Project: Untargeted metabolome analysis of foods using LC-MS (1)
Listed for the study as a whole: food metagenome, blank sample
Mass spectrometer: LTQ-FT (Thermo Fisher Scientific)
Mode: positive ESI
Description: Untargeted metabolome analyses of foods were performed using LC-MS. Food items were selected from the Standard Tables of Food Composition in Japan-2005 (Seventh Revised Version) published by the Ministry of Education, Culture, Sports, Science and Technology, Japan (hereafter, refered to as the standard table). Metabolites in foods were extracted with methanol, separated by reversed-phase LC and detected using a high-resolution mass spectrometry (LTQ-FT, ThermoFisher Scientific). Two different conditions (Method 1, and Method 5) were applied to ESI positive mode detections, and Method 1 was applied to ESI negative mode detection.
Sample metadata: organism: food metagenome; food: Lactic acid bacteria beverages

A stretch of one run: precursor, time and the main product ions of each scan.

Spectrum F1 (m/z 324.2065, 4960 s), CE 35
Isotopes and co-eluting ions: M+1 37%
- ++++ (70-100%): 268.1629
- + (0-10%): 212.1365

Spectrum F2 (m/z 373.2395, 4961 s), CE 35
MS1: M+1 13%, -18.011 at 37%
- ++++ (70-100%): 355.3550
- +++ (30-70%): 279.2643
- ++ (10-30%): 265.2503, 282.8317, 196.9971
- + (0-10%): 358.3476, 363.8103, 327.3316, 156.9110, 311.2647, 359.2644, 172.9512, 352.2727, 210.9510, 330.2538, 201.2136, 203.0104, 255.1273

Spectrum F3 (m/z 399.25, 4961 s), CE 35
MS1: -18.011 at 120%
- ++++ (70-100%): 381.3728
- ++ (10-30%): 311.2032, 269.2019, 285.3019
- + (0-10%): 255.2480, 327.2783, 243.0650, 239.0984, 344.8112, 239.9128, 299.3447, 125.1278, 185.0263, 227.0215, 382.2207, 287.1570, 281.2717, 253.2674

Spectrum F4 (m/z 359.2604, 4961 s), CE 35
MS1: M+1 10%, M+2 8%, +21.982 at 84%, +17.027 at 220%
- ++++ (70-100%): 342.2719
- ++ (10-30%): 159.1757, 310.7021, 325.1192, 319.1728, 251.2384, 157.0369, 237.0281, 181.1869, 179.2258, 249.0518
- + (0-10%): 182.8430, 297.0171, 289.3387, 233.1454, 279.3432, 168.9477, 243.8874

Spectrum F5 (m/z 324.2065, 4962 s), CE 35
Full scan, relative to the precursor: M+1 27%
- ++++ (70-100%): 268.2178
- + (0-10%): 212.1501

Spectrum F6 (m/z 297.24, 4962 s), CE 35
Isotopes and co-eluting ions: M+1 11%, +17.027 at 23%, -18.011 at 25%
- ++++ (70-100%): 279.1985
- + (0-10%): 243.0381, 239.0315, 237.0209, 261.0692, 209.2491, 288.0960, 169.0215

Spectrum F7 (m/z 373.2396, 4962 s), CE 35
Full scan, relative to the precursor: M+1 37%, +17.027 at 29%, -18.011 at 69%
- ++++ (70-100%): 355.3383
- +++ (30-70%): 279.2824
- ++ (10-30%): 281.2362
- + (0-10%): 243.0771, 253.1693, 345.1219, 327.2013, 131.0299, 259.2687, 360.8495, 161.0291, 261.2270, 147.1343, 357.1352, 239.2813

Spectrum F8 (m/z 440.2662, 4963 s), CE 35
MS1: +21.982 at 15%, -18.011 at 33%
- ++++ (70-100%): 422.3133
- +++ (30-70%): 159.0953, 367.7432, 169.1112, 355.1439, 229.9970, 294.3114, 245.2100
- ++ (10-30%): 334.2787, 405.3093, 263.2927, 261.2688, 281.1437, 295.3174, 323.3661, 299.2944, 333.2539, 269.9184

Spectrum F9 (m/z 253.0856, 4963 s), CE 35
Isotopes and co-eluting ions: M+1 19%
- ++++ (70-100%): 150.9448
- +++ (30-70%): 235.1050, 217.1131
- ++ (10-30%): 193.2014, 197.2386, 223.1465, 236.1295
- + (0-10%): 238.1400, 176.0932, 167.0280, 117.1303, 209.2196, 199.0392, 179.1568, 210.9599, 163.1632

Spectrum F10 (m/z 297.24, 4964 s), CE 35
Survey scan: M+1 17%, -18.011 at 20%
- ++++ (70-100%): 279.2063
- ++ (10-30%): 242.9449, 261.1405
- + (0-10%): 197.0473, 239.1101, 237.0216, 225.1036, 185.0764

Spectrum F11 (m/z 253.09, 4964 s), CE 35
- ++++ (70-100%): 235.0518
- +++ (30-70%): 151.0326
- ++ (10-30%): 225.2438, 210.8388, 217.0540, 207.1057, 238.2060
- + (0-10%): 153.1365, 157.0872, 167.1115, 193.1314, 197.1039, 132.8961, 216.2615, 176.7910, 135.1119, 239.2532, 139.0380

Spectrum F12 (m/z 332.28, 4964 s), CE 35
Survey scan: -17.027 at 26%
- ++++ (70-100%): 279.3351
- +++ (30-70%): 314.3543, 301.2001, 283.3015
- ++ (10-30%): 315.1981, 323.7388, 186.1339, 149.1687, 215.9913, 254.9439, 224.8210, 170.1225, 193.2343, 291.8130, 265.1303, 297.1979, 142.9276, 123.0826

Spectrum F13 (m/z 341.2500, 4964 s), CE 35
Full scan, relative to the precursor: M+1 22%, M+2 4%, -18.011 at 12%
- ++++ (70-100%): 324.3577
- ++ (10-30%): 296.1979
- + (0-10%): 325.3454, 311.1364, 293.3533, 306.3433

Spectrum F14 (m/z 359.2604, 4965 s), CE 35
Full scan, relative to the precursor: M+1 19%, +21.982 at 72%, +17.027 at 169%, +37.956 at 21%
- ++++ (70-100%): 342.3665
- +++ (30-70%): 311.1068
- ++ (10-30%): 293.2151, 251.2373, 325.0285, 328.8444, 343.1113, 199.1438, 288.0784, 239.1032, 252.3094
- + (0-10%): 174.8988, 183.0080, 265.0491, 311.8900, 150.9310, 152.9938, 209.2043

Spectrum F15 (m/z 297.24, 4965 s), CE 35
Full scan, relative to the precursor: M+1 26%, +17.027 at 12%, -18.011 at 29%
- ++++ (70-100%): 279.2159
- + (0-10%): 243.1699, 260.9241, 196.9947, 211.1950, 237.1565, 239.2080, 224.9383, 269.1948

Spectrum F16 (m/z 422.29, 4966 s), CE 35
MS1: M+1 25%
- ++++ (70-100%): 404.3372
- +++ (30-70%): 231.2170, 337.2654
- ++ (10-30%): 385.1572, 357.3416, 391.2201, 373.3162, 259.3026, 184.7759, 183.0716, 248.7480, 243.2341
- + (0-10%): 405.3235, 203.2374, 353.2293, 170.9119, 371.0260, 164.9396

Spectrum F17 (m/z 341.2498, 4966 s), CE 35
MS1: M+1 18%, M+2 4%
- ++++ (70-100%): 324.2374
- ++ (10-30%): 293.2376
- + (0-10%): 311.2072

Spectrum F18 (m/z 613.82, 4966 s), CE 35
- ++++ (70-100%): 577.3598
- +++ (30-70%): 596.2712, 595.4039, 491.2075, 530.8444
- ++ (10-30%): 569.6102, 239.1340, 602.2371, 552.1108, 314.3625, 283.2698, 417.2894

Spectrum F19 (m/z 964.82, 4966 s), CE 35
- ++++ (70-100%): 937.6617
- +++ (30-70%): 946.8350
- ++ (10-30%): 686.6429

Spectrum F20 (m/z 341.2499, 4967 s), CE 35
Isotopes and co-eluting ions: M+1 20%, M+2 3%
- ++++ (70-100%): 325.2225

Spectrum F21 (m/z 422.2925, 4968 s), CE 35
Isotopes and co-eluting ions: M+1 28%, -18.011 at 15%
- ++++ (70-100%): 265.2767, 404.4119
- +++ (30-70%): 357.3395, 387.1257, 369.2207, 405.1482, 373.1765
- ++ (10-30%): 355.3372, 341.3736, 261.2933, 175.1252, 251.2455, 337.1622, 245.2560, 198.8803, 227.0949, 151.0726
- + (0-10%): 203.0374

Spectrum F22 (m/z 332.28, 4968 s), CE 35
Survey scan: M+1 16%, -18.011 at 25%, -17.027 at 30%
- ++++ (70-100%): 315.1544, 314.1681
- +++ (30-70%): 279.2105, 286.0521
- ++ (10-30%): 300.9158, 236.9773, 276.0120, 236.2502, 209.1840, 296.9149, 205.8535, 153.0983, 175.0429
- + (0-10%): 295.3481, 146.9662, 170.0266, 254.9529, 126.9560

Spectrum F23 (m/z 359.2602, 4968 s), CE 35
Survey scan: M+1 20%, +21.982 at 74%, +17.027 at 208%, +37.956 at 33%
- ++++ (70-100%): 341.9858
- +++ (30-70%): 342.8265
- ++ (10-30%): 179.0873, 183.1925, 328.9260, 310.9928, 293.0074, 272.0158, 351.3958
- + (0-10%): 275.2733, 199.1243, 223.0941, 141.0797, 197.1065, 126.9422, 174.9795, 268.7784, 221.1751

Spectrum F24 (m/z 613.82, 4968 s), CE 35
- ++++ (70-100%): 595.3682
- +++ (30-70%): 595.9944, 463.1783, 311.0034, 472.4711, 394.9599, 351.3690
- ++ (10-30%): 270.2626, 562.8489, 507.5913, 354.8210, 577.1469

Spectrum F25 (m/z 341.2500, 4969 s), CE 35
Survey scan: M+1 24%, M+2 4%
- ++++ (70-100%): 323.3275
- + (0-10%): 247.2387

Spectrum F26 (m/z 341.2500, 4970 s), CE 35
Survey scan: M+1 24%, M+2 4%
- ++++ (70-100%): 325.2086
- + (0-10%): 307.3293

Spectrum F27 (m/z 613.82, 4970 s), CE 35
- ++++ (70-100%): 596.7798, 482.4837
- +++ (30-70%): 412.3722, 397.2027, 572.1751
- ++ (10-30%): 465.2657, 595.7151, 331.3310, 567.3820, 513.3437, 569.5637, 339.3488

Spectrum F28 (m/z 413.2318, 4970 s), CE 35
- ++++ (70-100%): 395.1628, 319.3855
- ++ (10-30%): 265.0640, 279.1609, 254.9902, 291.1056, 367.0020
- + (0-10%): 294.0934, 293.3680, 233.0519, 251.2451, 370.3846, 256.1956, 226.9182, 253.2737, 196.9775, 353.1105, 296.1096

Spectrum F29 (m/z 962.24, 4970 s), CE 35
- ++++ (70-100%): 752.9996, 906.8839
- +++ (30-70%): 769.5534, 928.2762, 599.8076, 763.6570, 391.6824
- ++ (10-30%): 333.1692, 859.2770, 929.3688, 439.4678

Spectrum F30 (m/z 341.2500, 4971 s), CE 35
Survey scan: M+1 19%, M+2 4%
- ++++ (70-100%): 323.2973
- + (0-10%): 147.0951

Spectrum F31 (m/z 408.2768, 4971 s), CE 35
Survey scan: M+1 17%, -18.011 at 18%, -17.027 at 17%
- ++++ (70-100%): 341.2415, 390.2387
- ++ (10-30%): 265.0254, 391.1114, 377.0902, 372.9357, 297.1619, 253.9684, 323.1847, 358.9125, 242.9806, 225.2250, 343.4236, 257.2291, 217.0200
- + (0-10%): 362.3062, 215.1671, 322.1734

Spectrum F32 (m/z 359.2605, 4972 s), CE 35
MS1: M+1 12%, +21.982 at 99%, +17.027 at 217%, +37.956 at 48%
- ++++ (70-100%): 341.1870
- ++ (10-30%): 251.2503, 265.0934

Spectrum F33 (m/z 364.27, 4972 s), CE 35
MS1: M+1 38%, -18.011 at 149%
- ++++ (70-100%): 347.1831
- +++ (30-70%): 346.2254, 219.2160, 348.0089
- ++ (10-30%): 202.9772, 135.1567, 318.2977, 111.1150, 296.8139, 115.1464, 314.8974, 321.0248, 143.0658, 192.0723
- + (0-10%): 179.0915, 130.9958, 137.1397, 253.2621

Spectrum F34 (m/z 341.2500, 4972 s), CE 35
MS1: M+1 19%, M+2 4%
- ++++ (70-100%): 325.1623
- + (0-10%): 307.2949, 249.1823

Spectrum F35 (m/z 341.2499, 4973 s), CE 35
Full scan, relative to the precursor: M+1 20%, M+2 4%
- ++++ (70-100%): 323.2649

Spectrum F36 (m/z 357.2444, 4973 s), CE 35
- ++++ (70-100%): 341.2983
- ++ (10-30%): 251.3089
- + (0-10%): 324.0429, 257.1290, 314.2188

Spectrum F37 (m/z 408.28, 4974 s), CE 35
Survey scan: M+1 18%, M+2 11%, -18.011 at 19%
- ++++ (70-100%): 341.3806
- +++ (30-70%): 271.1964
- ++ (10-30%): 359.1119, 265.2410, 307.9919, 355.3689, 391.3156, 323.4034, 203.1183, 194.9717, 229.1400, 273.2605
- + (0-10%): 346.0074, 282.3099, 373.1495, 336.9421, 142.9518, 319.8987

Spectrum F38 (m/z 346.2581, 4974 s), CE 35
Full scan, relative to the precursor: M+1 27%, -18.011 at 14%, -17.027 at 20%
- ++++ (70-100%): 328.1527, 329.0703
- +++ (30-70%): 275.1571
- ++ (10-30%): 310.8757, 314.7932, 257.0724, 192.8959, 169.1159, 225.0579, 141.0304, 179.1808, 195.1077, 167.0881
- + (0-10%): 223.0526, 331.1821, 227.2168, 237.3014, 165.2039

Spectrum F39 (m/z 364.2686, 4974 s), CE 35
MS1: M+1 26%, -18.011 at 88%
- ++++ (70-100%): 347.0693, 346.1735
- ++ (10-30%): 305.2411, 328.2167, 203.0536, 333.3129, 292.3206, 136.9326, 175.1211, 142.9961, 355.7125, 277.2399, 172.8120, 334.3863, 328.9097, 155.0678, 318.8757, 306.1384

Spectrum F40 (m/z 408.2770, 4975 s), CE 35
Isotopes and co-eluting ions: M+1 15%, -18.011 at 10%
- ++++ (70-100%): 390.2781, 341.1054
- +++ (30-70%): 343.1930, 373.0597, 323.3317
- ++ (10-30%): 391.0895, 271.1563, 355.3243, 359.3306, 367.0593, 268.2021, 337.3044, 265.0657, 371.8813, 178.9353, 380.2255, 316.2619
- + (0-10%): 338.2586

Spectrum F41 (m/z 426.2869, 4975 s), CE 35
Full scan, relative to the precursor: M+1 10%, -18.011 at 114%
- ++++ (70-100%): 408.1607
- +++ (30-70%): 336.3364, 407.0447
- ++ (10-30%): 364.2274, 303.0399, 366.0894, 298.0721, 403.0011, 230.9679, 238.0613, 310.1391, 325.9836
- + (0-10%): 395.0059, 411.0793, 306.8863, 267.1004, 332.0258, 410.1933

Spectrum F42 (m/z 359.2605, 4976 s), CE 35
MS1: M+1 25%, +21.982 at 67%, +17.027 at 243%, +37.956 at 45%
- ++++ (70-100%): 341.2390
- ++ (10-30%): 251.1747, 265.1613
- + (0-10%): 247.2058, 323.3148

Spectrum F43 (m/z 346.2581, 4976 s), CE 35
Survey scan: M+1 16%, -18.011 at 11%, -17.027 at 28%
- ++++ (70-100%): 329.0856, 328.0983
- ++ (10-30%): 275.2812, 253.1027, 200.0724, 297.0737, 217.2337, 215.1156, 247.1447, 241.2242, 112.9702, 279.2603, 295.1265, 211.1279, 243.1466, 223.0493, 301.1198, 315.1902

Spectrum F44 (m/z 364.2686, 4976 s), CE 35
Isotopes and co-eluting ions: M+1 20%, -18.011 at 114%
- ++++ (70-100%): 346.9301, 305.2266
- +++ (30-70%): 345.9966, 203.1626, 314.9510, 355.3029, 155.1596, 293.7033
- ++ (10-30%): 124.9512, 318.2779, 134.9924, 323.3895, 327.7354, 272.2400, 328.8243, 269.2079, 332.2285, 316.1708

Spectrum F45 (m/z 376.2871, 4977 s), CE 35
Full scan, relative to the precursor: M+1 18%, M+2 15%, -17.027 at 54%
- ++++ (70-100%): 341.3172
- +++ (30-70%): 359.0147
- + (0-10%): 326.9824, 309.3146, 335.1853, 354.0512, 206.1693, 367.1829, 159.1001, 358.2163, 357.3071

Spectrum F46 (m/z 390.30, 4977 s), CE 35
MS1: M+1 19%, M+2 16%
- ++++ (70-100%): 341.2697
- + (0-10%): 359.0679, 360.2290

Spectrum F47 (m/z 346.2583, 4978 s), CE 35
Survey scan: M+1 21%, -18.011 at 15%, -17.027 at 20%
- ++++ (70-100%): 329.0533
- +++ (30-70%): 211.0839, 310.1468, 328.3834, 153.1650
- ++ (10-30%): 194.8676, 304.8292, 254.0679, 204.8772, 275.2274, 209.0204, 311.0877, 235.0370, 279.3221, 315.2767, 113.0939, 265.0826, 302.2110

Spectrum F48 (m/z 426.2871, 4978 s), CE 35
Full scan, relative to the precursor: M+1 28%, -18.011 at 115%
- ++++ (70-100%): 408.1104
- +++ (30-70%): 281.3356
- ++ (10-30%): 408.8216, 390.8062
- + (0-10%): 398.4660, 352.2490, 207.0747, 171.1493, 377.4288

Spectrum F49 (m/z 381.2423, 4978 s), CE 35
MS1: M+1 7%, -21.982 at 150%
- ++++ (70-100%): 363.3001
- + (0-10%): 340.4075, 247.1973, 279.0876, 237.2723, 364.3603

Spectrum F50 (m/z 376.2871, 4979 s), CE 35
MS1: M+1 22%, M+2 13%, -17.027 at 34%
- ++++ (70-100%): 341.3389
- +++ (30-70%): 359.2436
- ++ (10-30%): 358.4303, 327.0322, 345.0458
- + (0-10%): 304.1309, 170.9633, 209.0767, 318.0419, 200.0523

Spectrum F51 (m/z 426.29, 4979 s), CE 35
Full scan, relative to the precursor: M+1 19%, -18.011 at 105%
- ++++ (70-100%): 408.1230
- ++ (10-30%): 409.2922, 159.2000, 362.3895, 364.3344, 173.1136, 380.2592
- + (0-10%): 328.0560, 135.0924, 355.6838, 363.1081, 163.0946, 411.2175, 154.8410, 210.9108, 183.1714, 136.0038, 131.1182

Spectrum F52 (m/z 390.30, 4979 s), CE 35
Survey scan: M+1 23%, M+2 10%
- ++++ (70-100%): 341.2719
- + (0-10%): 358.9442, 375.2494, 355.1441

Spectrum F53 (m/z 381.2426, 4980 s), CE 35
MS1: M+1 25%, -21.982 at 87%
- ++++ (70-100%): 363.2308
- + (0-10%): 335.0608, 279.0188, 285.1622

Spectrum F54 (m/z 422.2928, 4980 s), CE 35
- ++++ (70-100%): 265.2671
- +++ (30-70%): 189.1899, 187.0212, 404.1332
- ++ (10-30%): 356.9378, 287.9820, 337.2499, 212.8676, 355.4189, 220.7670, 191.0924
- + (0-10%): 215.1740, 373.1575, 252.0808, 153.0477, 330.2105, 381.1996, 405.3231

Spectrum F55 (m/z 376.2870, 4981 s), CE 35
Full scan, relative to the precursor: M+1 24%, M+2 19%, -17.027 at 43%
- ++++ (70-100%): 341.2647
- +++ (30-70%): 359.2679
- + (0-10%): 327.0479, 305.7928, 312.7892, 323.1982, 311.0166, 299.2907, 167.1583, 331.1555, 223.2694

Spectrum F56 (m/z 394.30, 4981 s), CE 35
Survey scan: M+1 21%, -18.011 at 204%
- ++++ (70-100%): 376.0271
- ++ (10-30%): 377.0521, 341.4206, 226.0218, 384.9454, 139.0550, 151.0098, 351.2398
- + (0-10%): 323.1727, 280.1895, 235.0460

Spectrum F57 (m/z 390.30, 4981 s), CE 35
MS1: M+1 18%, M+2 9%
- ++++ (70-100%): 341.3361
- + (0-10%): 359.0339

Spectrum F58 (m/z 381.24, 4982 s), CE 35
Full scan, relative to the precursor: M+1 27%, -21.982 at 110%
- ++++ (70-100%): 363.3175
- + (0-10%): 350.7221, 364.3946, 345.3533, 293.2864, 335.2954

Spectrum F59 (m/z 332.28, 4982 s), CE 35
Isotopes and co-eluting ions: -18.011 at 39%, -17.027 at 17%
- ++++ (70-100%): 315.1412, 323.3255, 314.1971
- +++ (30-70%): 283.0662, 279.3029, 300.9918
- ++ (10-30%): 201.0017, 296.9033, 125.0562, 227.0904, 152.0016, 281.2479, 242.0551, 222.8959, 132.9257, 254.1989, 268.0034
- + (0-10%): 155.1726

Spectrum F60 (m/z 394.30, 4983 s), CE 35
- ++++ (70-100%): 376.2912
- +++ (30-70%): 377.4233, 304.2304
- ++ (10-30%): 334.2596, 359.4416, 345.1977, 353.3830
- + (0-10%): 338.2154, 211.1409, 226.9849, 221.8843, 319.1539

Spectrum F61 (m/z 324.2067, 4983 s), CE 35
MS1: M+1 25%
- ++++ (70-100%): 268.1602
- + (0-10%): 212.1897

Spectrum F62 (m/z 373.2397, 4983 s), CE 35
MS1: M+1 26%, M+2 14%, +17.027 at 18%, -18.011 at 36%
- ++++ (70-100%): 355.2272
- ++ (10-30%): 279.1244, 265.2156, 363.9906, 281.2628, 261.3178, 175.2233
- + (0-10%): 225.2176, 343.2914, 173.1150, 144.9000, 259.1743, 311.3358, 271.0811, 327.0522, 160.8613, 171.0231, 324.1431

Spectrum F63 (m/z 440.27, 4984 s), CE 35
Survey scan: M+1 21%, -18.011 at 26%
- ++++ (70-100%): 423.3026, 394.1380
- +++ (30-70%): 422.3645, 300.0419, 139.0009
- ++ (10-30%): 412.4377, 346.3100, 187.2302, 231.0486, 229.2544, 203.0185, 403.6568, 387.2668, 417.0225
- + (0-10%): 425.1760

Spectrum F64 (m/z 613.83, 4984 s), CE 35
- ++++ (70-100%): 596.4802
- +++ (30-70%): 595.2112, 452.4526
- ++ (10-30%): 200.1222, 507.5413, 553.2678, 541.4145, 300.2194, 342.2739, 378.7548, 567.3194, 314.1725, 343.8409, 363.1682, 369.0458, 353.0056, 527.3834, 528.5496

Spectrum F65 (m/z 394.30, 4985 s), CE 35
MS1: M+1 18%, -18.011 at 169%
- ++++ (70-100%): 341.2365, 376.2443
- +++ (30-70%): 359.2413
- ++ (10-30%): 231.9573, 271.0008, 315.6950, 257.1687, 335.2185, 314.3530, 361.0951, 169.9762, 175.0437, 251.8807, 220.1940, 345.1306, 301.2733, 128.9800, 305.8378

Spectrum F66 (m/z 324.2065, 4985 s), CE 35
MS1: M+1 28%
- ++++ (70-100%): 268.1523

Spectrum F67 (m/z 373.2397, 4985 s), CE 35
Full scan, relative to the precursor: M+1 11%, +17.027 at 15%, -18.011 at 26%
- ++++ (70-100%): 355.2137
- +++ (30-70%): 279.2921
- ++ (10-30%): 338.0472, 301.3252
- + (0-10%): 173.0511, 265.2251, 161.0935, 280.8946, 339.2404, 358.2366, 283.2258, 258.9742, 317.2494, 261.1511, 332.2574, 154.9685, 342.1636, 112.9994

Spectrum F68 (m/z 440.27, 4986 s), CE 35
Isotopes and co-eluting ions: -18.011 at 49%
- ++++ (70-100%): 422.2195
- ++ (10-30%): 423.1966, 353.2051, 421.4518, 396.3177, 281.3538, 187.0102, 380.3925
- + (0-10%): 367.1416, 394.2485, 285.2931, 257.0639, 259.2826, 183.2183, 159.1926, 324.0447, 237.0076, 225.2565

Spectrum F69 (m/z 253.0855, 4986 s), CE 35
- ++++ (70-100%): 235.1238
- +++ (30-70%): 217.1281
- ++ (10-30%): 151.0479, 151.9910, 95.0394, 175.1090
- + (0-10%): 211.1783, 162.9620, 209.1461, 165.0943, 125.9739, 204.8136, 180.9175, 207.1608

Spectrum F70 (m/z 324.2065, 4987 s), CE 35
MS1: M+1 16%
- ++++ (70-100%): 268.2652

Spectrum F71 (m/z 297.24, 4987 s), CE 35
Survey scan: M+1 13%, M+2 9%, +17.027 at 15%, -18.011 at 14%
- ++++ (70-100%): 279.1626
- ++ (10-30%): 238.9981, 261.1260
- + (0-10%): 225.0639, 242.9592, 196.8556, 219.2025

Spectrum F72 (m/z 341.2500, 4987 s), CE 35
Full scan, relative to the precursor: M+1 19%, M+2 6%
- ++++ (70-100%): 324.2943
- + (0-10%): 311.2117, 293.1675, 247.1751, 248.1552

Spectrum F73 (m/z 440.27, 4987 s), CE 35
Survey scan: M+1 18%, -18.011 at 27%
- ++++ (70-100%): 422.1588
- +++ (30-70%): 362.2262, 404.9194, 205.0793, 394.3040
- ++ (10-30%): 409.4387, 423.1079, 387.1038, 376.3413, 128.0881, 333.2901, 305.2684, 390.4341, 227.7989, 373.2770, 391.2722, 280.8147, 163.2116

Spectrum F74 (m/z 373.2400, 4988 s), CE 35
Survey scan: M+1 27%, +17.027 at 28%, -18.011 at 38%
- ++++ (70-100%): 355.3761
- +++ (30-70%): 265.3053
- ++ (10-30%): 279.3377, 313.2564, 312.3606, 280.9163, 341.3538, 251.1119, 217.1060
- + (0-10%): 337.1771, 339.7077, 256.2666, 263.1166, 356.2926, 327.3398, 151.0273, 342.2682, 239.2299
